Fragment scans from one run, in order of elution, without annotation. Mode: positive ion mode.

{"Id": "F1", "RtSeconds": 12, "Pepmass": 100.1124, "data": {"53.039": 5, "55.055": 100, "58.068": 6, "83.084": 76, "100.108": 97}}

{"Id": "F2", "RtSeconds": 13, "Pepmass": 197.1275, "data": {"113.036": 50, "113.076": 11, "113.952": 58, "114.953": 52, "115.054": 11, "136.927": 18, "141.089": 60, "152.915": 31, "154.972": 6, "155.064": 13, "155.083": 57, "155.095": 13, "155.982": 100}}

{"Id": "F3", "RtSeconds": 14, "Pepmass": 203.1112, "data": {"60.046": 21, "82.998": 100, "101.008": 97, "101.949": 14, "102.089": 11, "102.100": 7, "125.013": 8, "142.957": 12, "143.021": 24, "143.054": 78, "161.096": 13, "161.969": 9, "162.005": 30, "203.113": 5}}

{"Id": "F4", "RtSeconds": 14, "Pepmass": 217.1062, "data": {"54.990": 7, "98.977": 100, "111.044": 3, "129.067": 7, "155.076": 14, "157.018": 40, "158.011": 4, "158.994": 4, "159.028": 8, "173.082": 16, "175.985": 11, "176.003": 6, "214.971": 9, "217.103": 39}}

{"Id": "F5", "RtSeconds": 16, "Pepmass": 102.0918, "data": {"60.045": 100, "60.082": 8, "102.088": 73}}

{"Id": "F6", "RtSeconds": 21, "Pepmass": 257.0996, "data": {"80.944": 76, "82.944": 23, "89.031": 24, "173.118": 100, "175.025": 75}}

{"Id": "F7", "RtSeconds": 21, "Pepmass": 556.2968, "data": {"104.992": 9, "155.069": 10, "186.995": 38, "217.106": 18, "261.131": 12, "268.999": 100, "350.994": 9, "433.004": 62, "433.205": 44, "477.237": 7, "515.006": 71, "516.019": 8, "539.268": 34, "556.290": 54}}

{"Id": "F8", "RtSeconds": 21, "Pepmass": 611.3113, "data": {"155.073": 36, "173.080": 25, "217.105": 51, "261.134": 19, "266.995": 17, "268.993": 31, "355.073": 27, "433.201": 100, "477.235": 28, "493.158": 15, "561.233": 16, "594.249": 17, "594.298": 17, "602.812": 21}}

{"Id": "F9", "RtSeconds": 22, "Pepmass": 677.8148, "data": {"111.041": 8, "155.066": 12, "173.076": 10, "217.102": 31, "344.991": 11, "433.206": 8, "466.204": 12, "477.227": 4, "530.265": 22, "660.294": 49, "672.315": 5, "677.814": 100}}

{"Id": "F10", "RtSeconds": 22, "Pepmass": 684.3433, "data": {"155.071": 6, "173.084": 6, "217.107": 16, "261.125": 5, "345.156": 5, "389.182": 11, "433.209": 34, "539.262": 9, "561.242": 5, "605.276": 9, "649.304": 47, "654.646": 5, "667.331": 6, "684.338": 100}}

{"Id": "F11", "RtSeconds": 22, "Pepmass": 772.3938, "data": {"155.072": 9, "186.986": 8, "217.107": 7, "323.175": 5, "433.199": 18, "433.220": 5, "477.226": 12, "649.303": 63, "690.320": 9, "693.349": 6, "694.370": 7, "755.381": 15, "763.746": 5, "772.393": 100}}

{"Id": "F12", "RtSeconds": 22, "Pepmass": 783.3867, "data": {"155.069": 59, "173.074": 47, "199.107": 45, "217.113": 78, "269.000": 38, "389.179": 42, "433.211": 81, "455.249": 46, "649.297": 91, "649.327": 100, "671.241": 37, "753.232": 39, "774.856": 74, "777.362": 40}}

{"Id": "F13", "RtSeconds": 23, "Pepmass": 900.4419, "data": {"173.082": 3, "217.111": 4, "389.174": 3, "389.193": 3, "433.204": 10, "433.216": 6, "605.288": 5, "649.289": 3, "649.303": 15, "777.335": 3, "865.364": 11, "865.412": 36, "883.433": 11, "900.433": 100}}

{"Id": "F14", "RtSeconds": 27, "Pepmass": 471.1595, "data": {"345.017": 5, "359.061": 6, "361.040": 1, "361.071": 13, "409.151": 4, "471.166": 100}}

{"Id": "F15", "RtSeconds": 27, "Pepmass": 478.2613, "data": {"88.110": 3, "299.153": 1, "433.206": 9, "461.191": 9, "461.211": 2, "478.259": 100}}

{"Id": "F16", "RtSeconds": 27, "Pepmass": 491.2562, "data": {"59.063": 19, "409.159": 86, "419.983": 10, "491.258": 100}}

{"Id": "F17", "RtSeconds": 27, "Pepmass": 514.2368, "data": {"127.075": 17, "128.075": 10, "155.075": 5, "173.077": 10, "217.106": 20, "219.072": 20, "281.109": 17, "325.143": 7, "410.180": 7, "435.176": 6, "497.169": 4, "497.202": 100, "514.233": 95}}

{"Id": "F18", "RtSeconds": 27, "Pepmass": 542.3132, "data": {"155.070": 6, "156.108": 1, "173.079": 7, "217.098": 4, "243.119": 2, "261.126": 7, "287.138": 3, "305.148": 4, "305.160": 2, "393.198": 8, "409.160": 3, "481.260": 3, "525.296": 20, "542.316": 100}}

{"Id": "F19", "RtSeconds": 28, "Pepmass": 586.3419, "data": {"133.089": 2, "155.073": 4, "173.079": 1, "174.079": 1, "200.170": 3, "217.095": 3, "261.127": 7, "305.152": 2, "393.221": 2, "409.164": 4, "525.303": 1, "569.305": 11, "586.344": 100}}

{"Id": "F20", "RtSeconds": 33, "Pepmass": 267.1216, "data": {"57.040": 15, "61.033": 20, "69.036": 37, "81.034": 9, "83.051": 31, "91.054": 40, "93.072": 40, "105.072": 18, "121.067": 100, "129.059": 17, "147.063": 12, "147.080": 9, "206.929": 14, "206.956": 14}}

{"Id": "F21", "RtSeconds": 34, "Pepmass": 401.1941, "data": {"105.071": 13, "119.085": 30, "121.067": 6, "214.956": 5, "236.932": 9, "280.924": 23, "296.955": 34, "296.978": 21, "340.953": 5, "340.980": 5, "341.093": 15, "341.162": 9, "356.908": 10, "401.193": 100}}

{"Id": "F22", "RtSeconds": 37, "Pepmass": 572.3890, "data": {"57.075": 2, "85.108": 1, "169.193": 9, "186.224": 25, "572.384": 100}}

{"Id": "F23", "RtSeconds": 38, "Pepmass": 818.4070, "data": {"119.086": 13, "135.081": 2, "281.140": 5, "387.178": 22, "404.203": 15, "415.209": 100, "432.236": 60, "818.405": 28}}

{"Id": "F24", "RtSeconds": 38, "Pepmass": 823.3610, "data": {"409.159": 25, "437.191": 100, "823.364": 32}}

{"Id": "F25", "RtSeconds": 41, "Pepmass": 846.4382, "data": {"119.087": 9, "135.080": 3, "281.137": 4, "415.210": 100, "432.237": 47, "846.439": 29}}

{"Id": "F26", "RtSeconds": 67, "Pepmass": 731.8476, "data": {"172.974": 12, "174.974": 3, "282.954": 3, "284.938": 5, "392.899": 3, "394.899": 9, "396.910": 5, "602.852": 3, "714.819": 100, "731.846": 23}}

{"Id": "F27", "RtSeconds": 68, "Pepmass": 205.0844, "data": {"84.998": 100, "93.090": 11, "103.008": 51, "103.017": 24, "118.081": 17, "126.888": 13, "145.007": 33, "145.052": 37, "146.075": 28, "149.021": 52, "149.035": 28, "163.965": 25, "170.086": 15, "187.056": 16}}

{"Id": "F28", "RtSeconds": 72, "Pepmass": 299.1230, "data": {"80.948": 6, "96.952": 19, "130.938": 95, "153.012": 18, "180.977": 14, "187.002": 100, "187.021": 25, "216.949": 5, "238.941": 5, "239.135": 5, "243.065": 39, "243.085": 6, "257.157": 6, "299.124": 32}}

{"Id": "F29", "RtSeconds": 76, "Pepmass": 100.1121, "data": {"53.042": 4, "55.058": 100, "58.069": 4, "83.087": 92, "100.114": 100}}

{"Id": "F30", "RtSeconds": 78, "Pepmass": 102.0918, "data": {"60.048": 100, "60.084": 11, "102.093": 70}}

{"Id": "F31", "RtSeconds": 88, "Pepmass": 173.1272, "data": {"69.960": 5, "111.047": 26, "112.923": 27, "113.951": 100, "131.083": 29, "154.979": 54, "173.125": 16}}

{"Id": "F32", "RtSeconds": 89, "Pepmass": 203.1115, "data": {"82.998": 100, "101.009": 43, "101.952": 13, "123.077": 5, "143.021": 37, "143.054": 95}}

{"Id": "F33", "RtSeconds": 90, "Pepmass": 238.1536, "data": {"59.057": 7, "84.083": 17, "88.115": 17, "112.052": 17, "122.061": 8, "154.109": 11, "165.088": 5, "196.112": 10, "196.128": 8, "196.146": 28, "196.955": 15, "221.125": 18, "221.154": 44, "238.157": 100}}

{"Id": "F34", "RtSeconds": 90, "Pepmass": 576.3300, "data": {"88.114": 39, "102.124": 1, "165.083": 2, "479.395": 3, "496.427": 8, "576.329": 100}}

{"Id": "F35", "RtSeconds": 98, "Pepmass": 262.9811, "data": {"82.999": 28, "101.009": 29, "101.949": 34, "104.993": 48, "105.029": 2, "142.975": 15, "143.020": 21, "143.054": 48, "162.006": 17, "180.979": 10, "203.033": 16, "203.074": 23, "203.114": 35, "262.980": 100}}

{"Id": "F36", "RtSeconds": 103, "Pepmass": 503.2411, "data": {"105.071": 16, "119.046": 2, "119.086": 23, "133.057": 3, "229.083": 2, "249.112": 6, "323.227": 3, "338.908": 4, "338.947": 3, "338.965": 4, "382.917": 7, "397.165": 4, "443.012": 3, "503.237": 100}}

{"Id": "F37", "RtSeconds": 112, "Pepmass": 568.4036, "data": {"104.108": 2, "184.073": 13, "492.343": 7, "510.354": 100, "568.406": 12}}

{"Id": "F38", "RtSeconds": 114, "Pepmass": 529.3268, "data": {"104.108": 8, "162.947": 2, "184.074": 1, "240.100": 2, "316.947": 1, "327.289": 4, "433.195": 1, "445.199": 4, "489.223": 2, "490.786": 1, "492.272": 3, "492.340": 15, "499.788": 6, "529.324": 100}}

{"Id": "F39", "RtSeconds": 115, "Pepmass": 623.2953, "data": {"104.107": 9, "251.954": 1, "297.013": 2, "324.191": 1, "400.145": 2, "430.164": 1, "448.174": 4, "460.173": 2, "492.339": 12, "504.195": 1, "507.250": 20, "563.272": 25, "605.280": 1, "623.295": 100}}

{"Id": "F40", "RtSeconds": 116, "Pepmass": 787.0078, "data": {"104.107": 3, "473.261": 23, "474.276": 2, "532.333": 100, "533.340": 7, "787.007": 19}}

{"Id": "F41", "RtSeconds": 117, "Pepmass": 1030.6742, "data": {"104.105": 1, "184.076": 1, "473.266": 1, "492.348": 1, "510.352": 4, "510.378": 1, "524.368": 1, "532.333": 1, "938.577": 1, "1019.630": 1, "1019.702": 11, "1019.733": 2, "1027.395": 1, "1030.682": 100}}

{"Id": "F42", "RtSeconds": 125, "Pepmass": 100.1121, "data": {"53.043": 4, "55.058": 100, "58.069": 3, "83.087": 78, "100.114": 92}}

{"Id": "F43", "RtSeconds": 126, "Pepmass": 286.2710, "data": {"59.063": 7, "88.113": 12, "133.098": 13, "215.177": 9, "251.200": 62, "258.276": 25, "268.252": 9, "269.115": 9, "269.133": 15, "269.168": 12, "269.210": 88, "269.241": 20, "269.251": 14, "286.272": 100}}

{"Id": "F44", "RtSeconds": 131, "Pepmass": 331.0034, "data": {"91.053": 13, "92.059": 16, "98.984": 82, "149.022": 21, "150.030": 22, "174.989": 16, "176.999": 35, "206.081": 15, "252.991": 27, "268.265": 34, "314.142": 20, "314.153": 34, "314.267": 28, "331.002": 100}}

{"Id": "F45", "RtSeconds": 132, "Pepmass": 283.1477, "data": {"88.114": 5, "96.951": 17, "102.970": 49, "114.962": 100, "162.987": 22, "163.026": 26, "163.068": 4, "165.048": 3, "171.022": 30, "171.043": 5, "180.980": 6, "223.048": 10, "223.086": 14, "227.089": 26}}

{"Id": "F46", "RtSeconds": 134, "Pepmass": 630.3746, "data": {"100.113": 5, "119.086": 4, "133.063": 1, "263.131": 3, "268.301": 5, "397.195": 3, "406.305": 1, "411.178": 1, "516.270": 2, "518.268": 8, "520.262": 2, "531.269": 18, "630.373": 100}}

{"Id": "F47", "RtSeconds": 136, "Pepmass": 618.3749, "data": {"88.114": 31, "365.299": 5, "558.157": 2, "618.374": 100}}

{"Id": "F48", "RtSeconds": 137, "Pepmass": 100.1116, "data": {"53.040": 3, "54.892": 3, "55.058": 100, "58.071": 3, "83.087": 78, "100.113": 96}}

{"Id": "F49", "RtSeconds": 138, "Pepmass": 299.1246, "data": {"57.073": 9, "96.951": 28, "127.091": 4, "130.938": 60, "152.914": 8, "156.100": 8, "187.001": 100, "194.926": 4, "216.959": 3, "238.963": 3, "243.066": 43, "256.958": 7, "257.193": 4, "299.127": 50}}

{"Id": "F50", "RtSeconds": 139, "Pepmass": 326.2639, "data": {"59.053": 16, "88.113": 74, "102.126": 9, "127.089": 13, "135.126": 10, "195.109": 8, "207.106": 13, "209.160": 28, "253.106": 19, "264.273": 19, "308.260": 48, "309.129": 21, "309.227": 100, "326.262": 74}}

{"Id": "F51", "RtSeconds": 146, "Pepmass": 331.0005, "data": {"91.056": 16, "92.058": 16, "98.986": 99, "149.029": 25, "150.025": 13, "174.993": 21, "176.989": 52, "205.086": 12, "206.087": 21, "252.995": 49, "254.989": 25, "270.948": 10, "314.144": 10, "330.999": 100}}

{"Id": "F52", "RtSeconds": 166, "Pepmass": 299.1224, "data": {"96.953": 18, "130.938": 81, "153.013": 7, "180.980": 9, "187.000": 100, "238.977": 4, "239.020": 7, "243.062": 28, "243.079": 4, "247.252": 4, "265.252": 4, "280.926": 5, "282.278": 72, "299.125": 56}}

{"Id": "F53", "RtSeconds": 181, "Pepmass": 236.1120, "data": {"55.056": 4, "57.038": 8, "81.073": 9, "98.976": 11, "99.047": 7, "113.061": 24, "133.971": 6, "159.065": 100, "179.110": 8, "194.092": 18, "219.085": 16, "219.106": 5, "219.128": 7, "236.115": 92}}

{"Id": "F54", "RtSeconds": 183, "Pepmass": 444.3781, "data": {"59.063": 42, "121.103": 2, "165.092": 2, "185.116": 5, "309.204": 7, "310.211": 20, "315.168": 5, "324.227": 2, "340.006": 2, "384.252": 2, "427.241": 1, "427.314": 13, "427.379": 1, "444.377": 100}}

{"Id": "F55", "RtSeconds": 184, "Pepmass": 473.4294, "data": {"88.079": 3, "88.113": 100, "413.337": 2, "473.427": 84}}

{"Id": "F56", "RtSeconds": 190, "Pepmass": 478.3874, "data": {"88.074": 3, "88.113": 100, "437.187": 6, "461.248": 6, "478.384": 70}}

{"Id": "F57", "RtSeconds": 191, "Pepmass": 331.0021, "data": {"91.055": 22, "92.057": 9, "98.985": 100, "174.998": 10, "176.983": 15, "176.995": 5, "252.999": 18, "314.152": 21}}

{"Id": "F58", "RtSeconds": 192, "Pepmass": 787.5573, "data": {"309.208": 24, "383.243": 8, "401.254": 5, "443.264": 92, "635.492": 8, "653.503": 9, "727.534": 37, "787.553": 100}}

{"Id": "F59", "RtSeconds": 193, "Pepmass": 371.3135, "data": {"59.061": 5, "59.068": 5, "101.055": 19, "111.040": 26, "129.053": 100, "241.185": 19, "267.012": 41, "354.234": 47, "355.074": 47}}

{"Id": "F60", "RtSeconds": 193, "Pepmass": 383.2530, "data": {"67.058": 2, "79.055": 4, "81.069": 4, "98.978": 7, "169.096": 4, "172.943": 6, "218.913": 4, "256.971": 5, "309.211": 100, "322.982": 17, "323.226": 30, "323.248": 8, "383.256": 57}}

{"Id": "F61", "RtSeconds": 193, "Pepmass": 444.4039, "data": {"59.065": 4, "100.112": 32, "185.116": 5, "309.210": 25, "310.211": 100, "315.177": 8, "324.233": 5, "361.222": 3, "366.238": 4, "384.242": 15, "427.306": 8, "427.377": 2, "444.400": 18}}

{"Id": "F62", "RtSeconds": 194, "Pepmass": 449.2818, "data": {"59.065": 7, "104.990": 11, "105.008": 2, "137.016": 2, "315.222": 10, "367.280": 100, "389.260": 24, "389.285": 3, "449.277": 26}}

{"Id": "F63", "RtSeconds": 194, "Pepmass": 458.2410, "data": {"113.951": 2, "128.988": 2, "145.975": 3, "157.975": 5, "205.997": 17, "280.128": 5, "322.161": 13, "324.185": 59, "327.287": 26, "380.209": 6, "398.229": 16, "440.226": 35, "458.243": 100}}

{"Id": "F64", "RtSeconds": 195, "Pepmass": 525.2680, "data": {"213.004": 7, "391.215": 19, "465.251": 100, "525.268": 35}}

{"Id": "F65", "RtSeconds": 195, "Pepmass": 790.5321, "data": {"309.207": 16, "309.228": 1, "310.206": 2, "383.233": 1, "383.243": 5, "445.281": 2, "446.240": 54, "635.489": 7, "727.530": 4, "730.516": 1, "790.526": 100}}

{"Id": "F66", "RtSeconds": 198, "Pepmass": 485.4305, "data": {"83.087": 7, "100.113": 56, "101.059": 3, "215.034": 2, "276.962": 2, "321.016": 2, "371.292": 2, "425.243": 2, "425.271": 2, "449.269": 5, "465.244": 5, "468.321": 5, "485.429": 100}}

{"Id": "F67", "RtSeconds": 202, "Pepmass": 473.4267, "data": {"88.071": 3, "88.114": 57, "293.182": 2, "295.194": 5, "301.142": 7, "310.208": 3, "413.173": 6, "413.263": 100, "473.431": 46}}

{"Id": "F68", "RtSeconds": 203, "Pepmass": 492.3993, "data": {"100.112": 5, "101.115": 3, "102.128": 100, "149.023": 3, "251.045": 15, "307.106": 20, "325.211": 5, "363.170": 53, "391.277": 2, "397.076": 3, "399.069": 2, "419.230": 30, "475.294": 70, "492.400": 61}}

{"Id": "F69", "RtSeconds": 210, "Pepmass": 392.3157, "data": {"57.073": 3, "71.087": 4, "121.028": 2, "149.023": 100, "150.026": 52, "167.033": 11, "168.037": 7, "271.938": 4, "279.158": 4, "280.162": 6}}

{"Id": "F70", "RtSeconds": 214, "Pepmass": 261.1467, "data": {"98.976": 100, "99.980": 30, "140.002": 27, "140.962": 9, "141.004": 16, "141.039": 21, "158.996": 15, "159.032": 20, "160.000": 17, "160.036": 22, "200.966": 10, "201.017": 8, "201.062": 24, "201.102": 9}}

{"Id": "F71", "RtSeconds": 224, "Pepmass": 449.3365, "data": {"59.063": 64, "449.335": 100}}

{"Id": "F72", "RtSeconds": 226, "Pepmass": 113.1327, "data": {"53.007": 40, "56.966": 62, "67.056": 59, "69.045": 100, "71.017": 52, "71.069": 12, "95.050": 40}}

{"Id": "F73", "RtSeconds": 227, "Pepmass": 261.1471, "data": {"98.976": 100, "99.978": 19, "99.986": 11, "140.003": 17, "140.965": 8, "141.006": 25, "141.041": 16, "158.995": 11, "159.030": 23, "160.038": 33, "160.052": 9, "201.058": 10, "201.089": 15, "220.089": 9}}

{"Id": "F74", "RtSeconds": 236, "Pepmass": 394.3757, "data": {"59.065": 12, "149.022": 69, "150.026": 94, "151.028": 100, "152.031": 25, "167.036": 9, "169.040": 9, "170.041": 9, "195.122": 16, "224.133": 6, "229.929": 6, "271.977": 6, "282.172": 10, "377.322": 35}}

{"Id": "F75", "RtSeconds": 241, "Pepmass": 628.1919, "data": {"207.031": 7, "223.063": 22, "266.999": 22, "281.050": 20, "297.082": 7, "341.019": 16, "355.069": 92, "371.101": 100, "389.114": 2, "429.086": 14, "445.118": 25, "593.152": 8, "611.165": 4, "628.193": 64}}

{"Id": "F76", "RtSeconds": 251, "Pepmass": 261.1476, "data": {"98.976": 100, "99.980": 22, "140.002": 25, "140.965": 6, "141.005": 22, "141.040": 16, "158.996": 16, "159.033": 20, "160.001": 13, "160.036": 21, "200.971": 5, "201.023": 10, "201.060": 15, "201.094": 9}}

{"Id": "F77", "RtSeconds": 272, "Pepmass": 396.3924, "data": {"59.063": 100, "184.169": 2, "321.315": 7, "338.340": 42, "396.393": 56}}

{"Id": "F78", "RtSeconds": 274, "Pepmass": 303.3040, "data": {"81.074": 5, "95.090": 11, "135.114": 3, "138.967": 17, "182.982": 10, "303.301": 100}}

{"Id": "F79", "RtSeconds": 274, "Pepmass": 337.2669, "data": {"59.063": 5, "84.077": 24, "98.975": 13, "107.061": 7, "157.020": 42, "172.955": 9, "216.950": 100, "216.970": 33, "236.136": 86, "254.151": 75, "256.957": 11, "277.000": 22, "295.198": 23}}

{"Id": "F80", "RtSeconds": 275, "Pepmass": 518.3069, "data": {"180.980": 17, "360.319": 88, "458.269": 4, "458.301": 13, "458.326": 2, "518.310": 100}}

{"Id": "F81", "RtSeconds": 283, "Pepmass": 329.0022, "data": {"80.975": 4, "98.985": 100, "174.993": 31, "176.984": 13, "176.998": 2, "251.000": 18, "252.995": 37, "329.006": 99}}

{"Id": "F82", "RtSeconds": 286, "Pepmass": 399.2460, "data": {"174.932": 5, "180.979": 6, "199.070": 12, "214.961": 6, "216.987": 4, "232.992": 5, "256.963": 34, "279.056": 5, "299.158": 25, "338.967": 100, "350.337": 5, "381.302": 5, "382.385": 7, "399.248": 90}}

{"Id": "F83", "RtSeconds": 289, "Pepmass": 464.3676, "data": {"73.046": 4, "74.098": 70, "88.113": 5, "147.063": 13, "326.977": 5, "341.021": 16, "342.020": 10, "343.015": 22, "381.183": 6, "419.315": 14, "431.080": 30, "447.116": 29, "447.137": 6, "464.366": 100}}

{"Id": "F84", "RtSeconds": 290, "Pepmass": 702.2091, "data": {"207.032": 5, "223.062": 13, "266.997": 12, "281.049": 19, "297.081": 8, "312.326": 3, "341.016": 29, "355.068": 58, "371.099": 54, "429.086": 40, "445.117": 37, "519.133": 3, "667.178": 12, "702.209": 100}}

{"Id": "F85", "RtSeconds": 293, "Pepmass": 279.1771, "data": {"54.989": 3, "88.114": 2, "98.976": 100, "149.023": 43, "158.997": 42, "159.033": 64, "173.051": 3, "201.046": 23, "205.085": 4, "219.018": 3, "219.054": 17, "219.089": 17}}

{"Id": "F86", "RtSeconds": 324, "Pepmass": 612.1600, "data": {"207.032": 15, "223.062": 27, "265.019": 4, "266.997": 7, "281.050": 100, "297.082": 56, "299.061": 8, "355.068": 91, "371.100": 5, "373.080": 7, "595.135": 24, "612.162": 83}}

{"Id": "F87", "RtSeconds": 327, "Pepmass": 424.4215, "data": {"59.064": 96, "88.111": 12, "89.059": 18, "133.079": 9, "133.099": 8, "142.088": 25, "149.029": 11, "239.153": 100, "325.332": 4, "407.336": 55, "407.376": 9}}

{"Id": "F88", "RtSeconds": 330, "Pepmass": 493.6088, "data": {"60.083": 4, "100.114": 3, "102.128": 100, "103.132": 26, "149.023": 3, "150.026": 3, "252.047": 2, "307.108": 3, "308.113": 4, "363.162": 3, "364.173": 10, "419.255": 3, "420.236": 11, "476.301": 20}}

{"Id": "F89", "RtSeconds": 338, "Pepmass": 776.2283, "data": {"223.062": 7, "266.999": 8, "281.050": 17, "297.082": 5, "341.017": 15, "355.068": 39, "371.104": 35, "429.088": 20, "445.111": 9, "445.133": 7, "503.100": 13, "519.134": 5, "741.190": 10, "776.226": 100}}

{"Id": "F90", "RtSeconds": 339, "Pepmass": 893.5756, "data": {"327.286": 3, "328.291": 5, "329.303": 2, "613.505": 8, "613.524": 3, "614.518": 41, "615.525": 44, "616.527": 100, "876.541": 14, "876.570": 11, "876.599": 2, "893.582": 29}}

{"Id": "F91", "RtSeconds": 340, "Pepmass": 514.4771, "data": {"88.113": 100, "413.255": 27, "413.290": 9, "497.444": 4, "514.481": 90}}

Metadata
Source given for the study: Homo sapiens
Title: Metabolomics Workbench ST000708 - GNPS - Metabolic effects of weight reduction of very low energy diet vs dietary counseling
